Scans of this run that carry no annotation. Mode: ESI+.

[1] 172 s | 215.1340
(213.1535, 902),(197.1165, 999),(195.1349, 447),(187.0364, 447),(179.1028, 796),(166.0633, 455),(143.0804, 495),(135.0477, 626),(134.0450, 447),(95.0481, 439)

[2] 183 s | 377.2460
(375.2665, 102),(375.2124, 999),(375.1736, 324),(373.1974, 119),(345.1977, 129),(201.1217, 113),(195.0972, 100),(167.0718, 102),(147.0773, 190),(137.0576, 103)

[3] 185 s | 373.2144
(371.1767, 999),(355.1340, 246),(281.1079, 215),(269.0888, 215),(256.1014, 229),(205.1237, 277),(193.0803, 209),(189.1604, 217),(169.0984, 226),(121.0669, 246)

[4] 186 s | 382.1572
(380.1774, 503),(298.0970, 553),(282.2937, 404),(247.0884, 666),(232.1062, 475),(174.1017, 411),(161.0892, 517),(135.0416, 999),(121.0280, 404),(109.1006, 397)

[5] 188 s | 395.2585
(393.2223, 999),(393.1736, 294),(378.1573, 268),(363.2100, 792),(361.1890, 262),(319.1505, 361),(301.2083, 309),(263.1244, 294),(185.1305, 425),(145.1027, 329)

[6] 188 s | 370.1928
(315.1193, 585),(276.2468, 585),(270.8645, 585),(238.1509, 654),(207.1429, 620),(187.1468, 620),(173.1342, 999),(159.1129, 723),(143.0900, 677),(135.0424, 918)

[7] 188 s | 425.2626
(423.1924, 999),(395.2261, 473),(283.1373, 780),(229.0957, 605),(204.0863, 771),(193.1227, 508),(153.1216, 508),(147.1191, 587),(122.0967, 543),(46.9476, 491)

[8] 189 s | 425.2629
(423.2292, 236),(423.1967, 192),(411.2902, 245),(341.1870, 289),(284.1402, 313),(283.1414, 999),(241.0988, 249),(203.0784, 170),(191.0835, 236),(145.0994, 176)

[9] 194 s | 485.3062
(483.2774, 839),(470.2819, 989),(469.2905, 999),(455.2723, 849),(425.1526, 569),(414.2696, 550),(413.2617, 949),(412.2826, 659),(316.1592, 610),(245.1338, 659)

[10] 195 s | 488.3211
(486.2855, 354),(486.2419, 577),(485.2908, 328),(471.2967, 572),(470.2887, 703),(469.2873, 557),(413.2682, 999),(313.0738, 291),(261.1783, 296),(231.1448, 302)

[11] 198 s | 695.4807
(415.2059, 55),(362.2324, 61),(362.1947, 60),(361.2317, 360),(361.1840, 62),(360.2218, 324),(359.2174, 999),(358.2037, 65),(357.2047, 79),(319.1817, 78)

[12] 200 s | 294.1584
(292.1589, 544),(278.2095, 514),(274.1799, 485),(269.1454, 588),(260.1346, 639),(252.1289, 999),(244.1329, 441),(240.1163, 735),(192.0896, 485),(188.1133, 441)

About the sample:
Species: Cyanobacteria
MS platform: maXis
Preparation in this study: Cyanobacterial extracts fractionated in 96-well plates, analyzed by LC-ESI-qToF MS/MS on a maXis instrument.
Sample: method: LC-ESI-qToF MS/MS, maXis
Study: Cyanobacteria
